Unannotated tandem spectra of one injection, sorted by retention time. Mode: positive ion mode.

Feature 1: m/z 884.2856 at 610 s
S [>33%]: 884.2816 | M [8-33%]: 612.8826 611.8838 580.8289 579.8212 | W [<8%]: 851.7024 797.5065 614.8865 613.8893 610.8851 610.8610 582.8439 581.8320 578.8069

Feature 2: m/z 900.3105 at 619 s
S [>33%]: 900.3100 626.5203 578.5180 577.5173 | M [8-33%]: 883.7642 882.7599 627.5255 625.5190 612.8833 611.8752 601.5101 600.5037 596.8572 595.8467 579.5249 552.5039 | W [<8%]: 628.5354 613.8837 603.5417 599.4984 597.8596 551.5077 339.2892 313.2735 288.2379 287.2357 269.2265 203.1796

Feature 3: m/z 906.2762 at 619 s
S [>33%]: 906.2809 | W [<8%]: 888.7255 887.8738 846.5377 648.4946 647.4851 629.5571 624.4997 623.5006 622.4898 618.9035 617.8917 613.8847 612.8937 612.8689 607.8425 606.8406 605.8434 604.8442 604.8265 603.8496 601.8154 559.5183 429.0989 429.0843 355.0728 341.0183 74.0980

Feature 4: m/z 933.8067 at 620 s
S [>33%]: 102.1285 | M [8-33%]: 429.3713 197.0807 103.1327 103.0888 | W [<8%]: 930.8560 916.7720 827.7148 651.5386 649.5225 603.5271 586.5253 576.5141

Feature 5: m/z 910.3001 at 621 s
S [>33%]: 910.3021 | M [8-33%]: 610.8712 609.8656 608.8591 607.8528 606.8466 605.8397 | W [<8%]: 613.8851 612.8834 611.8775 604.8364

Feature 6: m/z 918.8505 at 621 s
S [>33%]: 613.8893 | M [8-33%]: 614.8953 612.8853 | W [<8%]: 615.8984

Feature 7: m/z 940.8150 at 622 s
S [>33%]: 940.8106 | W [<8%]: 923.8073 923.7758 880.7498 880.7144 855.7321 655.5388 654.5602 653.5643 652.5335 651.5455 640.5317 617.5518 617.5268 593.5582 577.5153 59.0622

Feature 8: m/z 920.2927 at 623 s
S [>33%]: 615.8961 614.8937 613.8909 | M [8-33%]: 616.9023 | W [<8%]: 917.4031 612.8862

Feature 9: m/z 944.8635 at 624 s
S [>33%]: 944.8580 | M [8-33%]: 88.1135

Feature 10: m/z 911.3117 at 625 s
S [>33%]: 911.3086 | M [8-33%]: 610.8734 609.8665 608.8601 607.8547 606.8480 | W [<8%]: 613.8879 612.8864 611.8792 605.8447

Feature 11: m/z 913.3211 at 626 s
S [>33%]: 913.3185 | M [8-33%]: 612.8862 611.8782 610.8726 609.8668 608.8606 | W [<8%]: 910.4016 613.8913 607.8539

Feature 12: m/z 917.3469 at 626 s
S [>33%]: 917.3434 613.8913 612.8842 | M [8-33%]: 611.8806 | W [<8%]: 914.3993 614.8954

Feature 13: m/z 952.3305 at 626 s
S [>33%]: 952.3392 | M [8-33%]: 934.8037 630.5532 629.5455 606.5433 605.5452 | W [<8%]: 935.8214 935.7851 934.7471 916.7824 905.6470 867.7411 845.5400 678.5365 653.5594 652.5472 650.5297 650.5159 631.5601 630.5231 628.5418 627.5494 627.5261 604.5391 603.5245 289.2391 287.2340 59.0630

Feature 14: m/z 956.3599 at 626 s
S [>33%]: 956.3644 | W [<8%]: 939.7663 699.5572 699.5253 605.5531 59.0630

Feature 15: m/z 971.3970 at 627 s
S [>33%]: 971.4033 | W [<8%]: 968.2584 936.7228 936.6796 911.3461 905.7361 876.5609 864.5448 846.5704 846.5499 88.1185 88.1124 74.0976 59.0656

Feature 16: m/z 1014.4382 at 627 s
S [>33%]: 1014.4503 956.7680 932.7672 929.7552 | M [8-33%]: 956.8188 932.8032 931.7876 116.1406 | W [<8%]: 931.7747 929.7724 117.1029

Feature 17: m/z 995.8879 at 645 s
S [>33%]: 910.7932 | M [8-33%]: 59.0634 | W [<8%]: 978.8627 959.7729 959.7452 951.8111 951.7793 935.8082 935.7441

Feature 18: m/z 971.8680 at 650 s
S [>33%]: 971.8729 | M [8-33%]: 889.7499 579.5306 | W [<8%]: 954.8624 936.6709 927.7394 906.6404 887.7498 876.6122 876.5823 873.7995 872.7904 871.7788 871.7399 864.5540 846.5489 845.5139 621.3083 580.5320 123.0903 102.1304 59.0633

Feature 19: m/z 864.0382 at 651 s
S [>33%]: 590.5593 589.5557 564.5430 563.5394 | M [8-33%]: 846.7974 578.5233 577.5185 | W [<8%]: 618.5892 604.5381 603.5379 592.5749

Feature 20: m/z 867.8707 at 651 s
S [>33%]: 580.5364 579.5327 | W [<8%]: 865.0381 582.1187 578.6813 253.2530

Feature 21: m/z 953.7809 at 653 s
S [>33%]: 953.7756 871.7720 | W [<8%]: 868.7842

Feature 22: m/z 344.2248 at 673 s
S [>33%]: 327.0782 | M [8-33%]: 327.2017 327.0062 88.1129 | W [<8%]: 309.2111 291.1950 251.0468 251.0013 233.0383 215.0274 174.9913 153.0698 152.0633 133.0875 98.9853 89.0602

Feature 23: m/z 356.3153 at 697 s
S [>33%]: 356.3136 339.3438 88.1134 | M [8-33%]: 339.2039 227.1277 102.1282 | W [<8%]: 339.2902 339.2522 339.1531 322.3204 321.3156 321.2743 297.1558 296.2980 295.9445 293.2106 279.2309 260.9334 253.1418 251.1517 249.1859 233.1547 161.0924 133.0867 121.0658 102.0897 74.0978 59.0615

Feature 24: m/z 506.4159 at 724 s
S [>33%]: 506.4210 116.1439 | M [8-33%]: 88.1135 | W [<8%]: 471.2294

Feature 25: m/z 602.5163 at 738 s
S [>33%]: 602.5179 88.1135 | W [<8%]: 600.5973 585.5514 567.4415 567.3911 413.2730 212.1166 88.0776

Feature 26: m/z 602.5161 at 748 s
S [>33%]: 602.5168 88.1131 | W [<8%]: 212.1166 88.0759

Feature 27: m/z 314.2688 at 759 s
S [>33%]: 314.2714 297.2420 279.2311 | M [8-33%]: 261.2206 243.2079 150.0267 149.0229 91.0554 88.1128 | W [<8%]: 297.2013 297.1657 281.0497 279.1973 233.2268 219.2117 206.0882 167.1055 153.0905 149.0947 135.1167 135.0795 121.1012 107.0868 102.1278 95.0863 93.0705 92.0596 81.0713

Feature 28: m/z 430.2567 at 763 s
S [>33%]: 430.2513 88.1132 | M [8-33%]: 413.3615 384.3318 102.1286 | W [<8%]: 413.3085 413.2727 413.2506 413.2222 413.1990 395.3239 395.2377 369.9411 344.9869 343.1957 311.2948 262.9789 165.0911 164.0714 132.1378 118.1221 59.0628

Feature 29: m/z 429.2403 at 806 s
S [>33%]: 429.2410 | M [8-33%]: 383.3310 | W [<8%]: 412.3055 412.2477 394.9036 385.0059 376.9161 371.1606 369.1893 369.1534 369.1208 368.9913 368.9507 342.2054 341.0118 339.8688 309.1698 295.1921 264.9951 205.1162 165.0905 132.1407 116.1411 103.1315 102.1283 89.1177 88.1133 59.0627

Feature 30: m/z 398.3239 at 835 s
S [>33%]: 102.1285 88.1132 | M [8-33%]: 381.3386 381.2932 381.2484 363.3297 357.1491 116.1448 | W [<8%]: 381.3711 381.2279 381.1551 380.3228 363.3516 363.2982 363.2554 354.0128 338.9677 338.0258 316.1921 311.2468 311.2069 303.9126 297.2375 269.0372 260.9352 132.1371 118.1257 74.0983

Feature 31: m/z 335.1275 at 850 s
S [>33%]: 335.1250 | M [8-33%]: 88.1135 | W [<8%]: 318.1876 318.1770 317.2570 317.2075 300.1909 293.1501 291.0257 290.8902 275.1372 256.9651 253.0264 252.1630 252.1334 215.0601 215.0214 205.9208 149.0225 133.9818 116.1435 102.1290

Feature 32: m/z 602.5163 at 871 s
S [>33%]: 602.5179 88.1134 | W [<8%]: 525.2133 212.1151 88.0770

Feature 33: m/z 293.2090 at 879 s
S [>33%]: 293.2089 102.1286 | M [8-33%]: 172.9872 88.1133 | W [<8%]: 275.1973 265.2242 258.1346 237.1111 233.0699 233.0381 232.9157 210.1578 209.1115 206.1764 192.1599 173.0143 149.0235 128.9549 113.9512 60.0837

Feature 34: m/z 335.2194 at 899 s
S [>33%]: 335.2162 88.1132 | M [8-33%]: 256.9649 149.0230 116.1442 | W [<8%]: 318.2301 318.1747 317.2145 300.2209 300.1879 291.0164 275.1648 275.1133 275.0466 274.9734 274.9059 252.1635 252.1257 231.0623 215.0541 205.9144 205.0882 132.1335 102.1279 59.0647

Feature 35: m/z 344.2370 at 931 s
S [>33%]: 327.0780 | M [8-33%]: 327.2016 327.0071 250.9992 98.9851 | W [<8%]: 309.2067 251.0481 233.0367 215.0255 177.1124 174.9917 153.0693 152.0610 133.0860 89.0609 88.1133

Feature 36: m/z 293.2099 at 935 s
S [>33%]: 293.2094 102.1283 | M [8-33%]: 172.9888 88.1134 | W [<8%]: 276.2614 276.1505 275.2029 275.1626 265.2279 258.1400 256.9664 237.1135 233.1226 233.0765 233.0441 232.9322 219.0999 210.1562 210.1205 206.1765 193.1568 154.9751 149.0197 128.9530 126.0688 119.0867 113.9502 98.9768

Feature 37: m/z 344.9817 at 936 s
S [>33%]: 344.9846 328.0811 262.9806 181.0145 | M [8-33%]: 328.2053 328.0107 285.0623 241.0712 104.9928 | W [<8%]: 328.1353 327.9560 327.2946 263.0155 252.0509 252.0018 240.9406 234.0404 230.1054 225.0431 225.0076 216.0257 199.0244 180.9771 165.0040 153.0663 138.9676 98.9844 88.1125

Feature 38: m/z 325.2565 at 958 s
S [>33%]: 264.9863 88.1131 | M [8-33%]: 308.2582 308.2220 308.1945 307.2690 307.1831 283.1754 265.1482 242.1859 238.1551 223.1072 222.9772 220.9712 208.1689 84.0824 | W [<8%]: 307.2502 307.2258 266.1837 266.1570 265.0714 265.0344 224.1336 196.1420 196.1075 180.1734 127.0846 59.0638

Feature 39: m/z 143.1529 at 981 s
S [>33%]: 143.1539 | M [8-33%]: 101.1085 59.0636 | W [<8%]: 125.1009 125.0600 102.0924 97.0664 84.0822 83.0495 60.0469 55.0570

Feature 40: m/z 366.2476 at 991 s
S [>33%]: 279.0932 88.1132 | M [8-33%]: 201.0454 | W [<8%]: 331.2542 223.1053

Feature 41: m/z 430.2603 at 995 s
S [>33%]: 88.1131 | M [8-33%]: 413.3625 413.3078 395.3113 384.3326 344.9836 102.1289 | W [<8%]: 413.2626 413.2381 413.2043 412.2380 395.3537 369.9975 342.0188 325.9532 311.2931 310.1734 299.2167 262.9800 165.0893 132.1384 121.1038 118.1231 59.0640

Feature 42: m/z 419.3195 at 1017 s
S [>33%]: 149.0226 | M [8-33%]: 402.3484 384.3218 358.9536 314.9647 293.1748 275.1633 167.0310 127.1485 88.1138 85.1028 71.0872 | W [<8%]: 384.2780 359.2022 359.1601 359.0755 340.9420 336.2211 315.1895 314.9857 299.1552 299.0332 298.9514 256.9984 89.1162 59.0622 57.0732

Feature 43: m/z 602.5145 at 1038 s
S [>33%]: 602.5153 88.1135 | W [<8%]: 600.6040 585.3395 567.4606 555.2585 542.8864 542.2443 542.1954 537.2482 525.8876 524.8630 511.2011 438.8834 212.1167 88.0774

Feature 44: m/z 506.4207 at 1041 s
S [>33%]: 506.4211 116.1439 | M [8-33%]: 88.1135 | W [<8%]: 102.1282

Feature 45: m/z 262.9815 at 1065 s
S [>33%]: 262.9813 132.1382 | M [8-33%]: 143.0552 104.9927 86.0976 | W [<8%]: 203.1120 203.0757 162.0068 146.1534 143.0186 101.9503 101.0089 82.9991

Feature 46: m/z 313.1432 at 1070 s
S [>33%]: 313.1444 149.0228 91.0555 | M [8-33%]: 296.2304 205.0849 59.0638 | W [<8%]: 296.1888 295.2269 278.2174 269.0361 239.0732 226.9870 88.1129

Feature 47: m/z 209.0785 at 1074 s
S [>33%]: 209.0789 | M [8-33%]: 88.1143 | W [<8%]: 191.1513 191.0781 167.1259 167.1101 167.0985 166.1375 152.0619 145.1050 126.0986 125.0724 105.0256 102.1310 84.0405 75.0452 59.0637

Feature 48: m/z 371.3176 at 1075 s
S [>33%]: 371.3174 129.0543 88.1133 59.0631 | M [8-33%]: 354.3191 354.2672 311.1317 147.0684 111.0428 102.1340 102.0926 89.1155 | W [<8%]: 354.3761 354.3043 336.2545 270.1248 259.2050 241.1803 193.1223 132.1387 103.1293 101.0644 71.0881

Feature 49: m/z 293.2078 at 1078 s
S [>33%]: 293.2085 | M [8-33%]: 256.9649 102.1281 | W [<8%]: 275.2022 275.1658 258.1346 258.1057 251.1836 251.1554 251.1314 237.1141 233.0678 221.0753 210.1596 210.1251 209.1366 209.1167 192.1150 191.1019 181.0505 173.0466 168.1123 149.0213 98.9775 91.0554 88.1136 84.0819 59.0636

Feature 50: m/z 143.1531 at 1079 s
S [>33%]: 143.1539 | M [8-33%]: 101.1077 59.0637 | W [<8%]: 125.1062 102.0935 101.0320 101.0064 97.0635 84.0822 83.0004 60.0466

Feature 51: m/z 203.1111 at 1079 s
S [>33%]: 203.1122 143.0549 101.0091 82.9993 | M [8-33%]: 186.1156 185.0850 173.1037 161.0648 151.0778 143.0185 105.0737 | W [<8%]: 188.1352 186.0759 186.0532 168.0970 161.9676 161.0942 161.0291 157.0956 155.0810 142.0343 125.0495 125.0277 125.0209 123.0796 119.0211 83.9982 83.0910

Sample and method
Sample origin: Homo sapiens
Study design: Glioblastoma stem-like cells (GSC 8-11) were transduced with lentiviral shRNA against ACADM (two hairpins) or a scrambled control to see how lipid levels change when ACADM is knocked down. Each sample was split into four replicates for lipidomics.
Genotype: ACADM knockdown (shACADM4)
Strain: GSC 8-11
Material: cultured cells
Title: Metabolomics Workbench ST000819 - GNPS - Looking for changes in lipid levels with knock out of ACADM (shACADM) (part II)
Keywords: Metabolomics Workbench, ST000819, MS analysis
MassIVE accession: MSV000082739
